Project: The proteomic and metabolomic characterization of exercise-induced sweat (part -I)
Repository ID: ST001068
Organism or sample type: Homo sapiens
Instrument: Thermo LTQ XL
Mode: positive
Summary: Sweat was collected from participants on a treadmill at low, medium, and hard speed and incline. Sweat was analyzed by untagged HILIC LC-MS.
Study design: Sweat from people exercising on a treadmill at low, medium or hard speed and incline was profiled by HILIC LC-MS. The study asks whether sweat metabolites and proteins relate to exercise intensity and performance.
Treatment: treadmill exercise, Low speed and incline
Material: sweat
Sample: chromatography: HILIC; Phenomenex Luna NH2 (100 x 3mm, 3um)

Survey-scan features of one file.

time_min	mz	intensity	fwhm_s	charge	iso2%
0.12	74.060	1.4e5	4	-	-
0.17	87.091	1.4e5	12	-	-
0.18	186.863	1.4e5	2	-	-
0.19	116.070	1.6e5	5	-	-
0.24	124.087	1.5e5	4	-	-
0.39	116.070	1.4e5	5	-	-
0.41	74.060	1.4e5	10	-	-
0.42	124.086	1.3e5	8	-	-
0.55	322.296	2.4e5	2	-	-
0.55	328.214	2.4e5	2	-	-
0.55	350.326	2.3e5	1	-	-
0.56	372.242	3.6e5	2	-	-
0.56	416.267	3.2e5	2	-	-
0.56	366.320	2.5e5	2	-	-
0.56	336.310	2.2e5	1	-	-
0.56	380.334	1.4e5	1	-	-
0.56	284.189	2.6e5	1	-	-
0.57	460.292	2.2e5	1	-	-
0.57	342.228	2.1e5	1	-	-
0.58	105.042	4.6e5	2	-	-
0.58	163.133	2.8e5	3	-	-
0.58	180.159	1.4e5	1	-	-
0.58	321.227	2.8e5	1	-	-
0.58	338.253	5.2e5	1	-	-
0.58	500.379	2.3e5	1	-	-
0.58	382.280	2.3e5	1	-	-
0.58	442.338	1.4e5	1	-	-
0.58	426.309	2.3e5	1	-	-
0.58	470.332	1.9e5	1	-	-
0.58	349.199	1.3e5	1	-	-
0.59	415.213	2.3e5	1	-	-
0.59	432.237	4.3e5	1	-	-
0.59	224.186	4.9e5	1	-	-
0.59	514.358	1.7e5	1	-	-
0.60	238.120	1.8e6	1	1	-
0.60	207.159	7.8e5	2	-	-
0.60	344.243	2.0e5	2	-	-
0.60	251.185	2.9e5	1	-	-
0.61	412.251	2.2e5	1	-	-
0.61	223.117	2.0e5	1	-	-
